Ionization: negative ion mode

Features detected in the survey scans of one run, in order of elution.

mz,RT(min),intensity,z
133.048,2.68,6.1e0,-
162.900,2.69,7.1e0,-
173.878,2.69,6.1e0,-
468.040,2.70,1.8e1,-
375.064,2.71,4.1e0,-
833.256,2.71,1.2e1,-
514.199,2.71,5.6e0,-
727.190,2.73,2.6e1,-
102.953,2.75,1.2e1,-
768.152,2.76,1.9e1,-
373.043,2.77,2.6e1,-
418.002,2.77,1.3e1,-
383.109,2.77,3.0e0,-
477.011,2.77,7.1e0,-
241.067,2.77,4.1e0,-
115.918,2.77,4.1e0,-
514.215,2.80,1.7e1,-
174.881,2.80,3.0e0,-
206.986,2.81,6.9e0,-
162.890,2.82,8.1e0,-
768.155,2.84,9.5e0,-
359.100,2.86,2.2e1,-
338.017,2.86,1.1e1,-
671.108,2.86,3.0e0,-
548.044,2.87,2.9e1,-
957.170,2.87,2.6e1,-
226.882,2.87,1.2e1,-
1012.095,2.87,1.0e1,-
463.985,2.88,6.1e0,-
118.990,2.88,6.1e0,-
565.018,2.88,7.1e0,-
162.897,2.88,6.1e0,-
768.182,2.88,5.1e0,-
134.879,2.89,5.1e0,-
145.924,2.92,8.1e0,-
373.057,2.93,1.6e1,-
611.164,2.93,1.5e1,-
270.842,2.93,3.0e0,-
183.011,2.93,1.6e1,-
206.972,2.93,1.2e1,-
